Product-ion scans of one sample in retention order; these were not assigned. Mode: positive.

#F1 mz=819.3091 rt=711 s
**BIG PEAKS** 481.052 819.309
**MID-SIZE PEAKS** 345.251 361.245 363.260 482.056 817.315
**SMALL PEAKS** 346.256 376.034 419.052 420.059 464.052 479.056 815.501

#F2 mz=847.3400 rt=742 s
**BIG PEAKS** 481.052 847.341
**MID-SIZE PEAKS** 373.281 389.276 419.052 482.057 845.346
**SMALL PEAKS** 226.953 374.286 378.026 391.290 420.058 435.046 479.060

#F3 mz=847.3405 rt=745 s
**BIG PEAKS** 481.054 847.340
**MID-SIZE PEAKS** 389.277 482.055 845.346
**SMALL PEAKS** 371.267 373.281 376.034 391.293 419.053 420.059 437.063 464.049 479.059

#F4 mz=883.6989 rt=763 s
**BIG PEAKS** 883.700
**MID-SIZE PEAKS** 226.954 881.702

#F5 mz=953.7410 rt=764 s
**BIG PEAKS** 953.743
**MID-SIZE PEAKS** 158.965 200.954 226.951 297.295 529.432

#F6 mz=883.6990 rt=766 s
**BIG PEAKS** 881.705 883.699
**MID-SIZE PEAKS** 226.951

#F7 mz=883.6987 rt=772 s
**BIG PEAKS** 883.700
**MID-SIZE PEAKS** 200.954 881.704
**SMALL PEAKS** 158.965 216.940 226.952 369.196 411.183

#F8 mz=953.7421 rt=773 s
**BIG PEAKS** 953.743
**MID-SIZE PEAKS** 200.952 226.952
**SMALL PEAKS** 158.963 297.296 529.427

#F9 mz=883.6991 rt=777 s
**BIG PEAKS** 881.704 883.700
**MID-SIZE PEAKS** 200.953 226.950 413.265
**SMALL PEAKS** 158.966 216.941 414.270

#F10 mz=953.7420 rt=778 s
**BIG PEAKS** 953.744
**SMALL PEAKS** 158.966 179.003 200.954 226.952 297.298 315.307 413.265 437.203 529.428 530.429

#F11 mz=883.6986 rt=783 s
**BIG PEAKS** 413.266 881.705 883.701
**MID-SIZE PEAKS** 200.953 226.951 414.272 881.617

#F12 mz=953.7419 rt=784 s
**BIG PEAKS** 953.744
**MID-SIZE PEAKS** 226.951
**SMALL PEAKS** 200.952 216.942 277.149 297.297 413.268 445.331 531.427

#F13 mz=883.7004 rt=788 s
**BIG PEAKS** 881.704 883.701
**SMALL PEAKS** 158.964 200.954 226.951 413.266 772.663 783.685

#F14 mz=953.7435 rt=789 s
**BIG PEAKS** 953.745
**SMALL PEAKS** 158.967 179.002 200.952 226.951 297.298 298.300 311.312 312.318 529.428 546.872 547.439 950.820

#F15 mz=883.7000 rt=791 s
**BIG PEAKS** 881.705 883.700
**SMALL PEAKS** 158.966 200.954 226.954 336.927 472.911

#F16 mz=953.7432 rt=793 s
**BIG PEAKS** 953.744
**SMALL PEAKS** 179.004 193.054 200.954 226.952 253.022 297.298 298.299 311.313 312.318 329.326 529.426 530.428 949.821

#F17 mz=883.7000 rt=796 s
**BIG PEAKS** 883.701
**MID-SIZE PEAKS** 881.706
**SMALL PEAKS** 158.967 200.953 226.952 413.066 441.058 459.072 478.877 546.868 881.425

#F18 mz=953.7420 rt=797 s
**BIG PEAKS** 953.744
**SMALL PEAKS** 200.953 226.952 297.297 310.928 311.311 378.916 431.286 529.429 531.434 949.839

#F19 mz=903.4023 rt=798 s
**BIG PEAKS** 903.404
**MID-SIZE PEAKS** 200.954 445.341 481.052 482.057 901.409
**SMALL PEAKS** 226.954 329.241 418.046 419.056 446.341 479.060 897.722 898.728

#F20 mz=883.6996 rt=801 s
**BIG PEAKS** 883.700
**MID-SIZE PEAKS** 881.704
**SMALL PEAKS** 200.953 336.928 413.059 772.669 783.684

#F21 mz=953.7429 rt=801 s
**BIG PEAKS** 953.744
**SMALL PEAKS** 158.965 200.953 226.952 277.145 297.296 311.311 315.304 445.334 697.624 698.617 951.882

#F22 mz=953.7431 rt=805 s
**BIG PEAKS** 953.743
**SMALL PEAKS** 158.966 179.001 193.054 200.953 226.951 253.021 277.147 311.311 446.336 529.428 950.825 951.869

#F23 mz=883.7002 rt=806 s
**BIG PEAKS** 881.705 883.702
**SMALL PEAKS** 200.953 226.953 773.677

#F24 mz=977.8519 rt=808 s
**BIG PEAKS** 977.852
**SMALL PEAKS** 200.953 226.952 937.859 938.858 939.863

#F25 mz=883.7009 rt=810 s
**BIG PEAKS** 883.700
**MID-SIZE PEAKS** 881.704
**SMALL PEAKS** 158.966 200.953 226.951 519.381

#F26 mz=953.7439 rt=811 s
**BIG PEAKS** 953.745
**SMALL PEAKS** 158.966 200.952 226.951 297.297 298.300 311.313 315.306 381.392 446.334 529.427 530.433 949.822 950.826

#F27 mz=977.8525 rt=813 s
**BIG PEAKS** 977.854
**SMALL PEAKS** 158.967 200.954 226.952 937.863 938.865 939.868

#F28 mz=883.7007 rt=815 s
**BIG PEAKS** 881.704 883.701
**SMALL PEAKS** 200.953 226.953 783.689

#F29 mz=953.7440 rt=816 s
**BIG PEAKS** 953.744
**SMALL PEAKS** 158.968 193.052 200.953 226.952 297.298 298.299 311.311 315.308 316.310 432.282 445.331 446.335 529.429

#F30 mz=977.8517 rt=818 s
**BIG PEAKS** 977.852
**SMALL PEAKS** 158.966 200.953 226.951 417.264 504.876 572.871 937.864 938.866 939.861 940.856

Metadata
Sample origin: Streptomyces
Instrument: Bruker maXis ESI Quadrupole TOF
Preparation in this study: Strains grown on YPM agar up to 14 days; agar cores extracted with MeOH, SPE (Evolute ABN), C18 UPLC with water/MeOH 0.1% formic acid gradient, Bruker maXis Q-TOF positive ESI, m/z 150-1550.
Extract: methanol, solid phase extraction
Material: agar culture extract
Medium: YPM agar
Accession: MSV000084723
